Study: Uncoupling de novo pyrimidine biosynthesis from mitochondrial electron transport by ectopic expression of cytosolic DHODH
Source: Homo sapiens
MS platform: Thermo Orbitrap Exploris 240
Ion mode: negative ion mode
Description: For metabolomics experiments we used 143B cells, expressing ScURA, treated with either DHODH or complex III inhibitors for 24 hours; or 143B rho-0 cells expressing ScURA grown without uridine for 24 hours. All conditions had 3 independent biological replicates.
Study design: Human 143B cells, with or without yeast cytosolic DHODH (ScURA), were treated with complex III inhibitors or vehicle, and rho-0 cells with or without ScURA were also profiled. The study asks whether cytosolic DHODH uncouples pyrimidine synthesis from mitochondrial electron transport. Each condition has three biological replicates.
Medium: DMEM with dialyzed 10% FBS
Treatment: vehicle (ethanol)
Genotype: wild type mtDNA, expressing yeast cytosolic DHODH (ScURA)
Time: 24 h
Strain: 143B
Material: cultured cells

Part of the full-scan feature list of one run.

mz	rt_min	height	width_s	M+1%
241.217	8.01	2.2e5	31	-
843.300	8.01	2.0e5	6	-
285.271	8.01	1.8e5	8	-
166.994	8.01	1.5e5	10	-
280.036	8.03	1.3e6	7	-
427.125	8.03	7.8e5	8	-
122.985	8.03	6.7e5	10	-
95.962	8.03	3.8e5	10	-
351.093	8.03	2.6e5	7	-
243.099	8.03	2.3e5	8	-
167.035	8.03	2.2e5	8	-
731.256	8.04	2.6e5	7	-
548.191	8.06	7.2e5	7	-
61.000	8.06	4.9e5	6	-
175.038	8.06	3.6e5	11	-
365.124	8.06	3.5e5	6	-
96.971	8.06	1.5e5	7	-
114.020	8.08	1.4e6	15	-
130.051	8.08	1.2e6	13	-
156.030	8.08	7.0e5	10	-
534.159	8.08	2.4e5	6	-
128.997	8.08	1.4e5	6	-
115.004	8.09	5.4e5	21	-
449.107	8.09	2.3e5	5	-
175.041	8.09	1.5e5	5	-
681.228	8.11	2.4e5	6	-
306.071	8.11	1.7e5	9	-
100.986	8.11	1.4e5	9	-
272.054	8.12	4.4e5	12	-
337.078	8.12	2.8e5	14	-
86.025	8.12	1.9e5	9	-
237.134	8.12	1.3e5	16	-
157.087	8.14	1.5e5	16	-
174.044	8.15	8.4e5	8	-
329.060	8.15	3.3e5	6	-
185.155	8.15	1.2e5	6	-
315.096	8.17	4.8e5	10	-
301.065	8.17	3.7e5	13	-
247.094	8.18	1.8e5	6	-
363.097	8.18	1.7e5	6	-
170.997	8.18	1.5e5	13	-
88.040	8.20	1.1e6	19	-
154.012	8.20	2.8e5	13	-
470.115	8.20	1.5e5	6	-
300.049	8.21	1.3e6	14	14
322.983	8.21	5.6e5	8	-
273.038	8.21	3.1e5	8	-
504.053	8.21	2.7e5	8	-
205.961	8.23	1.2e6	12	-
320.988	8.23	1.2e6	9	-
335.003	8.23	2.2e5	9	-
304.061	8.23	2.1e5	10	-
115.076	8.23	1.3e5	8	-
207.956	8.25	4.8e5	12	-
233.078	8.26	3.3e5	7	-
342.969	8.26	2.6e5	9	-
173.009	8.26	2.4e5	9	-
433.086	8.26	1.5e5	6	-
309.032	8.26	1.5e5	6	-
442.068	8.26	1.2e5	6	-
239.060	8.28	1.2e5	5	-
112.986	8.29	5.1e5	7	-
194.906	8.29	4.7e5	6	-
203.067	8.29	2.6e5	7	-
229.083	8.29	2.2e5	7	-
474.146	8.31	5.0e5	9	-
283.259	8.31	1.7e5	10	-
67.342	8.32	1.3e6	6	-
171.006	8.32	2.0e5	6	-
261.029	8.32	2.0e5	6	-
103.999	8.34	1.6e5	15	-
269.249	8.34	1.5e5	12	-
67.453	8.35	5.4e5	6	-
634.034	8.35	3.0e5	7	-
650.038	8.35	1.7e5	7	-
96.009	8.35	1.2e5	8	-
789.140	8.37	5.3e5	8	-
134.047	8.37	3.9e5	16	-
811.123	8.37	3.0e5	8	-
274.105	8.37	1.5e5	9	-
628.558	8.39	4.1e5	6	-
116.929	8.40	1.1e6	6	-
86.025	8.40	2.2e5	7	-
100.040	8.40	1.5e5	15	-
625.048	8.42	5.0e5	14	-
143.071	8.42	2.1e5	47	-
255.237	8.43	2.3e5	22	-
684.052	8.45	4.5e5	16	-
67.565	8.45	2.1e5	10	-
402.994	8.46	4.3e5	7	-
151.518	8.46	2.4e5	11	-
237.134	8.46	1.3e5	12	-
705.999	8.48	1.2e6	9	24
151.520	8.48	6.8e5	13	-
636.040	8.48	2.6e5	7	-
258.039	8.48	2.5e5	7	-
776.072	8.48	2.4e5	7	-
87.045	8.48	2.1e5	18	-
313.044	8.48	1.9e5	12	-
147.030	8.51	1.2e6	10	-
182.964	8.51	5.9e5	42	-
75.009	8.51	5.2e5	129	-
89.024	8.51	5.2e5	16	-
202.072	8.51	4.2e5	13	-
257.240	8.51	2.2e5	38	-
168.991	8.52	2.7e5	11	-
100.040	8.54	1.7e5	12	-
145.014	8.56	1.0e6	4	-
613.140	8.56	9.5e5	12	-
157.123	8.56	2.6e5	30	-
157.087	8.56	2.0e5	7	-
146.046	8.56	1.6e5	6	-
639.046	8.57	1.8e5	7	-
617.059	8.59	2.3e5	16	-
205.160	8.59	1.8e5	8	-
346.055	8.59	1.3e5	6	-
98.025	8.60	5.3e5	31	-
82.030	8.60	2.8e5	15	-
184.961	8.60	1.9e5	10	-
538.030	8.60	1.7e5	5	-
650.038	8.62	4.5e5	6	-
628.558	8.62	2.6e5	9	-
448.003	8.62	2.4e5	4	-
100.986	8.62	2.2e5	20	-
90.971	8.62	1.6e5	7	-
194.906	8.63	5.1e5	7	-
88.004	8.63	1.5e5	9	-
726.033	8.66	4.3e5	9	-
103.004	8.66	2.0e5	11	-
89.043	8.66	1.6e5	10	-
229.012	8.70	9.7e5	6	-
216.929	8.70	7.0e5	32	-
326.989	8.70	6.5e5	4	-
523.999	8.70	3.5e5	8	-
84.009	8.70	2.6e5	17	-
402.994	8.71	6.0e5	6	-
165.041	8.71	1.7e5	8	-
103.999	8.71	1.6e5	7	-
143.071	8.71	1.3e5	9	-
610.800	8.73	1.3e6	8	-
510.859	8.73	7.7e5	6	-
608.836	8.73	4.4e5	7	-
534.804	8.73	3.3e5	27	-
61.002	8.73	2.4e5	13	-
113.024	8.73	1.4e5	6	-
87.045	8.73	1.1e5	7	-
101.061	8.74	1.5e6	133	-
178.884	8.74	2.8e5	7	-
61.006	8.74	2.2e5	19	-
298.859	8.76	2.6e5	5	-
174.957	8.77	1.5e6	7	-
198.918	8.77	3.1e5	11	-
297.244	8.77	2.3e5	17	-
254.913	8.79	9.7e5	7	-
226.862	8.79	8.7e5	16	-
334.880	8.81	8.8e5	15	-
840.309	8.81	5.4e5	12	-
412.869	8.81	3.5e5	16	-
333.059	8.82	6.7e5	8	-
134.943	8.82	4.0e5	9	-
236.903	8.82	3.0e5	10	-
179.056	8.84	1.5e6	10	-
294.928	8.84	1.1e6	10	-
60.986	8.84	6.2e5	12	-
255.229	8.84	3.8e5	9	-
684.831	8.85	1.5e6	15	-
226.864	8.85	8.4e5	5	-
174.947	8.85	5.3e5	10	-
128.035	8.85	5.2e5	13	-
392.904	8.85	2.7e5	12	-
85.030	8.85	2.0e5	20	-
132.946	8.87	9.3e5	11	-
782.808	8.87	8.0e5	16	-
199.170	8.87	5.8e5	13	-
742.333	8.87	4.3e5	9	-
880.785	8.87	4.0e5	15	-
112.986	8.88	7.6e5	55	-
791.321	8.88	6.4e5	16	-
129.056	8.88	3.5e5	28	-
60.987	8.90	6.8e5	12	-
472.933	8.92	5.3e5	8	-
88.004	8.92	1.9e5	14	-
72.993	8.93	2.9e5	7	-
163.062	8.93	2.8e5	38	-
374.956	8.95	4.8e5	14	-
570.910	8.95	4.7e5	9	-
166.054	8.95	2.3e5	6	-
276.980	8.96	8.9e5	9	-
230.991	8.96	6.1e5	10	-
221.060	8.96	5.4e5	11	-
446.819	8.96	2.9e5	7	-
232.990	8.96	2.3e5	11	-
71.014	8.98	6.1e5	8	-
89.024	8.98	5.9e5	25	-
513.822	8.98	3.1e5	13	-
278.975	8.99	4.0e5	11	-
608.836	9.02	4.6e5	12	-
480.982	9.02	3.5e5	9	-
510.859	9.04	7.5e5	13	-
189.052	9.04	4.6e5	9	-
80.965	9.04	4.3e5	85	-
706.813	9.04	4.1e5	10	-
624.801	9.04	3.3e5	8	-
632.781	9.04	1.7e5	8	-
266.968	9.06	4.6e5	8	-
532.841	9.06	2.6e5	13	-
88.040	9.06	1.9e5	12	-
103.999	9.06	1.9e5	12	-
185.118	9.06	1.5e5	9	-
168.991	9.07	8.7e5	8	-
454.976	9.07	3.8e5	13	-
272.934	9.09	5.9e5	31	-
253.217	9.09	3.7e5	18	-
171.103	9.09	3.4e5	27	-
289.033	9.10	7.8e5	8	-
387.009	9.10	6.0e5	8	-
370.910	9.10	3.6e5	15	-
298.858	9.10	1.7e5	8	-
468.887	9.10	1.5e5	8	-
198.918	9.12	2.9e5	17	-
236.903	9.13	2.1e5	31	-
170.997	9.13	1.5e5	6	-
685.006	9.15	2.5e5	6	-
282.020	9.17	9.0e5	7	-
61.001	9.17	5.1e5	6	-
663.025	9.17	2.9e5	8	-
782.983	9.17	2.3e5	6	-
87.045	9.18	1.8e5	17	-
62.783	9.20	8.8e5	10	-
152.986	9.20	1.2e5	9	-
157.123	9.21	1.6e5	24	-
184.002	9.23	1.1e6	10	-
604.969	9.23	3.1e5	8	-
281.979	9.23	2.7e5	7	-
62.895	9.23	1.5e5	5	-
701.942	9.24	5.5e5	10	-
60.987	9.24	5.3e5	6	-
561.908	9.24	3.5e5	11	-
179.056	9.24	1.9e5	6	-
165.041	9.24	1.6e5	14	-
426.013	9.26	4.0e5	10	-
170.997	9.26	2.4e5	16	-
573.950	9.26	2.2e5	6	-
516.973	9.27	5.9e5	5	59
723.910	9.27	4.4e5	13	-
562.906	9.27	3.2e5	6	-
500.971	9.27	3.0e5	9	-
543.935	9.27	2.6e5	12	-
681.953	9.27	2.4e5	14	-
625.934	9.29	5.4e5	9	49
280.950	9.29	3.0e5	6	-
185.118	9.29	2.3e5	21	-
625.948	9.30	8.9e5	15	-
576.952	9.30	1.6e5	7	-
197.895	9.32	1.3e6	4	-
178.884	9.32	1.0e6	6	-
527.970	9.32	6.2e5	11	-
723.925	9.32	5.2e5	7	-
264.474	9.32	2.3e5	12	-
414.846	9.32	1.5e5	6	-
641.912	9.34	2.6e5	7	-
647.930	9.34	1.8e5	6	-
103.999	9.34	1.8e5	15	-
545.968	9.35	1.7e5	9	-
742.068	9.38	2.8e5	8	-
349.054	9.38	2.0e5	10	-
308.058	9.40	2.3e5	18	-
197.895	9.41	1.5e6	4	-
178.884	9.41	1.4e6	5	-
314.906	9.41	1.1e6	6	-
358.947	9.41	9.7e5	4	-
574.935	9.41	3.5e5	9	-
128.997	9.41	1.4e5	13	-
131.071	9.41	1.3e5	7	-
454.976	9.43	6.7e5	9	-
191.020	9.44	2.6e5	16	-
293.176	9.44	1.5e5	9	-
60.995	9.46	5.7e5	6	-
434.986	9.46	4.9e5	7	-
275.089	9.46	4.6e5	7	-
378.981	9.46	4.6e5	9	-
89.043	9.46	1.3e5	9	-
563.113	9.47	6.8e5	5	-
476.958	9.47	4.3e5	10	-
257.240	9.47	2.1e5	36	-
596.917	9.47	1.8e5	9	-
283.259	9.47	1.6e5	8	-
285.073	9.49	4.8e5	9	-
401.051	9.49	4.8e5	7	-
445.015	9.49	3.6e5	7	-
85.030	9.49	1.9e5	27	-
174.947	9.51	3.3e5	14	-
161.046	9.51	1.7e5	8	-
96.971	9.51	1.6e5	7	-
88.040	9.52	1.8e5	24	-
477.992	9.52	1.4e5	5	-
184.986	9.54	1.5e6	6	-
102.056	9.54	2.0e5	7	-
60.990	9.55	7.3e5	9	-
380.015	9.55	5.2e5	9	-
489.076	9.55	2.8e5	9	-
282.963	9.55	2.7e5	9	-
60.999	9.57	6.7e5	5	-
281.249	9.57	1.8e5	20	-
216.929	9.59	7.2e5	27	-
336.888	9.60	3.6e5	5	-
136.962	9.60	1.7e5	11	-
402.010	9.62	3.8e5	14	-
744.084	9.62	2.9e5	9	-
198.918	9.62	2.6e5	20	-
338.067	9.62	2.3e5	5	-
156.946	9.62	2.3e5	24	-
60.995	9.63	1.4e6	5	-
60.991	9.63	9.3e5	4	-
282.953	9.63	4.3e5	8	-
100.986	9.63	2.3e5	26	-
157.087	9.63	1.5e5	15	-
371.538	9.65	2.5e5	9	-
236.024	9.65	2.0e5	6	-
98.025	9.66	4.8e5	74	-
149.009	9.66	1.4e5	7	-
194.906	9.68	1.0e6	4	-
197.895	9.68	8.5e5	4	-
178.884	9.68	7.0e5	3	-
274.872	9.68	3.7e5	13	-
238.911	9.68	3.0e5	11	-
434.864	9.68	2.9e5	19	-
143.071	9.68	1.8e5	26	-
269.249	9.68	1.3e5	7	-
667.065	9.69	5.6e5	8	-
669.060	9.69	2.3e5	9	-
257.240	9.71	1.9e5	13	-
293.176	9.71	1.5e5	8	-
611.145	9.73	6.4e5	11	-
588.075	9.73	3.5e5	11	-
241.217	9.73	1.3e5	9	-
275.089	9.74	3.2e5	9	-
168.981	9.74	2.3e5	21	-
196.939	9.74	1.7e5	21	-
226.862	9.77	5.3e5	7	-
294.916	9.77	2.2e5	11	-
87.045	9.77	1.4e5	8	-
392.892	9.79	2.7e5	22	-
297.244	9.79	2.3e5	8	-
158.944	9.79	2.0e5	12	-
261.073	9.82	5.4e5	7	-
88.988	9.82	4.3e5	10	-
118.952	9.84	2.7e5	34	-
89.043	9.84	1.8e5	20	-
247.057	9.85	1.1e6	6	-
229.047	9.85	3.9e5	6	-
60.986	9.87	6.0e5	4	-
166.975	9.87	4.2e5	7	-
128.997	9.87	1.9e5	19	-
61.004	9.87	1.6e5	10	-
194.937	9.88	8.2e5	8	-
602.921	9.88	6.5e5	7	-
138.971	9.88	6.4e5	7	-
264.943	9.88	6.4e5	7	-
504.943	9.90	7.9e5	10	-
526.925	9.90	3.2e5	6	-
272.924	9.90	3.1e5	11	-
504.930	9.92	1.1e6	10	17
402.995	9.92	5.8e5	11	-
493.946	9.92	2.7e5	4	-
251.962	9.93	7.7e5	5	-
602.909	9.93	4.9e5	9	-
98.956	9.93	3.7e5	8	-
241.217	9.93	2.0e5	9	-
394.976	9.93	1.8e5	8	-
526.913	9.93	1.6e5	5	-
196.923	9.95	8.5e5	5	-
196.885	9.95	3.0e5	7	-
370.969	9.95	2.4e5	7	-
185.118	9.95	2.0e5	15	-
624.891	9.95	1.7e5	6	-
78.959	9.96	6.9e5	3	-
538.881	9.96	2.5e5	9	-
255.238	9.96	2.2e5	13	-
157.124	9.96	2.1e5	21	-
100.986	9.98	5.9e5	6	-
216.910	9.98	5.6e5	8	-
290.945	9.98	3.2e5	16	-
472.977	9.98	2.8e5	9	-
82.030	9.98	1.8e5	10	-
288.987	10.01	8.3e5	6	-
156.946	10.01	2.0e5	10	-
85.030	10.02	6.7e5	9	-
87.009	10.02	5.9e5	13	-
115.004	10.02	2.1e5	14	-
310.969	10.04	3.7e5	7	-
442.017	10.06	8.6e5	11	-
246.939	10.06	3.6e5	6	-
294.994	10.06	1.4e5	8	-
202.950	10.09	5.1e5	10	-
213.002	10.09	3.5e5	8	-
405.028	10.09	2.2e5	5	-
231.000	10.09	1.9e5	7	-
157.087	10.09	1.6e5	20	-
204.945	10.09	1.4e5	4	-
